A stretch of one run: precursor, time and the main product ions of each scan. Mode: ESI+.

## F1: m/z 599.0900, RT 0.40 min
335.0064  100 | 216.9783  73 | 467.0495  21 | 481.7397  6 | 381.4350  6 | 571.7861  6 | 263.0010  6 | 317.7060  6

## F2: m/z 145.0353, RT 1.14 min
122.0193  100 | 84.9599  16 | 121.9658  10 | 97.0078  6 | 118.9677  3 | 126.9557  3 | 55.9348  2

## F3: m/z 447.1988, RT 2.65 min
447.2002  100 | 86.0966  12 | 84.0447  11 | 70.0654  11 | 110.0711  7 | 401.0349  7 | 351.1624  6 | 306.2998  6 | 65.9957  6 | 358.9254  6 | 107.8607  6 | 69.9183  6 | 76.0778  5 | 53.0407  5

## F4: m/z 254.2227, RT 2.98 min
254.2226  100 | 153.1389  26 | 170.1653  17 | 91.9494  2 | 57.0701  1

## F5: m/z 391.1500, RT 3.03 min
152.0708  100 | 299.1023  19 | 180.0654  18 | 166.0501  14 | 271.1081  7 | 313.1175  7 | 341.1132  7 | 281.0929  4 | 285.1249  4 | 257.0935  4 | 88.0389  4 | 348.9832  3 | 178.0866  3 | 309.0169  3 | 151.0132  3 | 86.0963  3 | 90.9174  3

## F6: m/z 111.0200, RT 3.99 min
88.0043  100 | 97.0096  40 | 89.0020  24 | 70.9582  17 | 98.0073  10 | 70.9422  9 | 69.9344  7 | 87.0041  6 | 88.9686  5 | 88.9523  4 | 55.0548  3 | 78.9992  3 | 69.0703  3 | 106.0147  2

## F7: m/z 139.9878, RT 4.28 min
116.9720  100 | 57.9353  18 | 74.0967  15 | 56.9653  8 | 98.9614  7 | 139.9885  4 | 67.9353  2

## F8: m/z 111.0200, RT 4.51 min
88.0043  100 | 97.0096  41 | 89.0020  26 | 87.0042  13 | 70.9582  12 | 98.0073  9 | 70.9421  9 | 88.9685  4 | 69.9343  4 | 78.9990  3 | 88.9525  3

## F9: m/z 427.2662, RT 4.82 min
427.2660  100 | 325.0759  3 | 257.0717  3 | 84.8902  2

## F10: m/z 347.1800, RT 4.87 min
347.1833  100 | 261.1463  14 | 113.0590  4 | 131.0849  3 | 331.9990  3 | 288.7487  3 | 126.0155  3 | 55.0364  2 | 121.0827  2 | 66.8915  2

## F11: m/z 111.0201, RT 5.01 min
88.0043  100 | 97.0096  37 | 89.0020  21 | 87.0041  19 | 98.0072  9 | 70.9582  8 | 70.9421  8 | 77.9990  4 | 88.9684  3 | 78.9990  3 | 88.9525  3 | 69.9343  2

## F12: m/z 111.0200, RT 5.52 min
88.0043  100 | 97.0095  35 | 87.0041  24 | 89.0020  22 | 98.0072  8 | 70.9421  7 | 70.9581  6 | 77.9989  5 | 78.9991  3 | 88.9523  2 | 88.9684  2

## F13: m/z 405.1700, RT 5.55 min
405.1675  100 | 262.1909  87 | 235.1799  23 | 285.1956  18 | 280.2015  18 | 162.0913  13 | 346.2489  12 | 319.2364  7 | 322.2126  5 | 121.0645  4 | 392.9453  4 | 245.1630  4 | 97.0418  3 | 376.9816  3 | 56.0677  3

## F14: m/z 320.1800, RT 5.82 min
320.1833  100 | 260.1620  5 | 289.1798  4 | 141.8316  4 | 315.0675  3 | 69.9667  3

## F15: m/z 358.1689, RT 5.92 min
335.1526  100 | 353.1637  18 | 336.1570  12 | 317.1421  10 | 184.0738  6 | 358.1684  3 | 264.2678  3 | 295.0638  3 | 149.0598  2

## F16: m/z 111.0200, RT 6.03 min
88.0043  100 | 97.0095  38 | 87.0041  29 | 89.0020  24 | 98.0072  9 | 70.9420  6 | 77.9989  5 | 70.9581  5 | 78.9990  3 | 88.9523  2 | 88.9684  2

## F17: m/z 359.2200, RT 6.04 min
359.2182  100 | 81.0700  12 | 95.0853  10 | 225.7431  7 | 174.9561  7 | 139.8459  7 | 93.0698  7

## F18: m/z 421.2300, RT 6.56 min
421.2312  100 | 146.9818  42 | 321.1442  30 | 184.0737  13 | 221.0551  7 | 203.0445  4 | 112.0847  3 | 163.8708  3 | 167.0362  3 | 77.9371  3

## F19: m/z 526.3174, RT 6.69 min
184.0734  100 | 185.0770  24 | 86.0966  12 | 341.3055  7 | 186.0778  6 | 124.9999  6 | 88.0394  5 | 60.0812  3 | 106.0497  3 | 155.0105  3 | 87.0998  2 | 104.1072  2

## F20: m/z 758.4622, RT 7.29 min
184.0735  100 | 86.0965  39 | 575.3920  18 | 146.9819  4 | 125.0000  3 | 699.3867  2 | 238.0462  2 | 256.9862  2 | 81.0340  2 | 509.1024  2

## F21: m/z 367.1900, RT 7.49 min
303.1464  100 | 174.9903  53 | 321.1575  52 | 189.0055  50 | 173.0113  48 | 158.9949  36 | 116.9719  33 | 177.0055  30 | 170.9956  16 | 116.9843  14 | 145.0161  12 | 203.0208  11 | 285.1364  11 | 131.0001  10 | 181.0526  10 | 199.0268  9 | 339.1695  8 | 187.0268  7

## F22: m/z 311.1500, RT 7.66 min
189.0057  100 | 174.9902  47 | 185.0111  38 | 203.0215  36 | 131.0004  28 | 143.0003  24 | 199.0269  22 | 170.9952  18 | 309.1359  8 | 181.0524  8 | 157.0160  8 | 209.0843  7 | 195.0684  7 | 167.0368  6 | 171.0319  6 | 213.0419  6 | 140.9850  6 | 145.0156  4

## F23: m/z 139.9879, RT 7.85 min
116.9719  100 | 57.9353  18 | 74.0967  11 | 98.9613  7 | 139.9879  5

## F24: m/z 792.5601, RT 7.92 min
184.0734  100 | 86.0969  13 | 185.0770  11 | 264.2698  10 | 95.0856  4 | 67.0548  4 | 93.0703  3 | 651.5322  3 | 764.6862  3 | 79.0548  3 | 105.0712  3 | 600.1622  3 | 124.9998  3 | 91.0543  3 | 341.3065  3 | 592.9634  3 | 336.4093  3 | 140.9195  2

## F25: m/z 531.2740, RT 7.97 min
119.0856  100 | 264.2683  28 | 133.0649  11 | 265.2714  7 | 120.0889  3

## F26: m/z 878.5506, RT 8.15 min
184.0735  100 | 86.0967  52 | 185.0768  13 | 146.9817  9 | 653.8090  8 | 54.9461  6

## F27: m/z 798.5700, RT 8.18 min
184.0735  100 | 86.0965  19 | 264.2688  14 | 265.2718  10 | 185.0774  6 | 124.9999  6 | 146.9818  3 | 60.0814  3

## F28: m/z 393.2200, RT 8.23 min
329.1773  100 | 311.1664  31 | 347.1901  29 | 309.1510  28 | 307.1349  13 | 330.1812  11 | 124.8433  7 | 238.2911  6 | 173.0311  6

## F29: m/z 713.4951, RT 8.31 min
334.1644  100 | 352.1753  58 | 288.1585  36 | 270.1493  21 | 306.1702  20 | 260.1657  11 | 316.1552  11 | 184.0736  8 | 242.1533  8 | 327.2260  7 | 693.8304  6 | 382.3984  6 | 284.1678  5 | 314.8185  5 | 67.0547  5 | 224.9984  5 | 63.9928  4

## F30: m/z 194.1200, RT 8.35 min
194.1174  100 | 135.0441  70 | 112.9669  20 | 58.0656  18 | 111.9683  9 | 148.9774  8 | 130.9772  5 | 71.9405  4 | 107.0491  2 | 129.9788  2 | 135.0918  2 | 130.9667  2 | 136.0869  2

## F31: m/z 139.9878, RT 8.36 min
116.9719  100 | 57.9353  18 | 98.9613  8 | 74.0967  6 | 139.9879  5

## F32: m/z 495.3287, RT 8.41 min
495.3227  100 | 83.0857  11 | 157.0863  10 | 109.1015  7 | 104.1075  6 | 108.9056  5

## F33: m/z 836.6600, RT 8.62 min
184.0733  100 | 185.0770  14 | 86.0965  13 | 124.9998  6 | 186.0776  4 | 60.0812  3 | 87.0998  2

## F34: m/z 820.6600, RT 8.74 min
184.0734  100 | 185.0773  19 | 86.0965  18 | 186.0781  4 | 104.1069  3 | 124.9998  3 | 350.3955  3 | 81.0701  3 | 141.0177  3 | 288.1016  3 | 95.0857  2

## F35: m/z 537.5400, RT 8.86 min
282.2788  100 | 281.2936  23 | 299.3060  17 | 283.2826  4 | 243.1772  4 | 427.4710  4 | 522.7019  4

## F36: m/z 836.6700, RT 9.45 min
184.0734  100 | 264.2695  20 | 86.0965  14 | 185.0773  5 | 292.2996  5 | 536.8633  3 | 565.5098  3 | 124.9991  2 | 519.3888  2 | 542.6993  2 | 499.1622  2 | 75.0030  2

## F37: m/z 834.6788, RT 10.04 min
834.6799  100 | 184.0731  30 | 203.0525  30 | 185.0427  5 | 245.0359  3 | 86.0968  3 | 790.6640  3 | 94.9038  2 | 75.9011  2 | 57.0017  2 | 63.9854  2 | 52.0462  2

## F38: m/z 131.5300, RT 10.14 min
88.0043  100 | 97.0096  32 | 89.0021  24 | 115.9641  20 | 121.9665  9 | 116.9718  8 | 98.0072  7 | 62.9295  6 | 78.9990  3 | 117.9592  3

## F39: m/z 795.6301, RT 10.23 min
264.2686  100 | 265.2727  26 | 252.2689  13 | 795.6345  5 | 282.2790  4 | 604.7997  3 | 95.0859  3 | 97.1012  3 | 266.9393  3 | 324.8025  3 | 109.1017  3 | 248.9691  3 | 69.0704  2 | 81.0699  2

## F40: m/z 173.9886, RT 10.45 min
132.0804  100 | 118.9671  27 | 114.1062  27 | 55.0009  23 | 63.8984  21

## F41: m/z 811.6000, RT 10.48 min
264.2685  100 | 184.0732  84 | 265.2720  28 | 252.2668  12 | 736.5771  9 | 474.8318  8 | 185.0767  8 | 397.0132  7 | 499.3083  7 | 302.2035  7 | 86.0966  6 | 83.0612  6

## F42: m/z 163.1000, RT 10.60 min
163.0980  100 | 105.0333  9 | 122.0712  7 | 99.0814  5 | 58.9524  4 | 56.0670  4

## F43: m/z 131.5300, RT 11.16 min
88.0043  100 | 97.0095  39 | 89.0020  22 | 115.9642  15 | 62.9294  14 | 121.9661  11 | 98.0074  7 | 78.9989  5 | 116.9722  5 | 117.9598  3

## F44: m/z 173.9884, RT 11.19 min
132.0807  100 | 118.9676  40 | 84.0863  26 | 56.0613  21 | 56.0005  20

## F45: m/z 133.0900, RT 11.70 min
89.0599  100 | 89.0021  93 | 64.9277  40 | 98.0075  23 | 123.9649  21 | 117.9600  7 | 90.0010  5 | 110.0601  4 | 51.9706  3 | 62.0721  3 | 50.9061  3

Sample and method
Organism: Mus musculus
MS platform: Q Exactive
Preparation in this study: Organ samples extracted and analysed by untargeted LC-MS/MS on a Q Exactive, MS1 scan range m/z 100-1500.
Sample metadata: sex: female; material: heart
Study: ABX 3D Mouse Plates 22-28
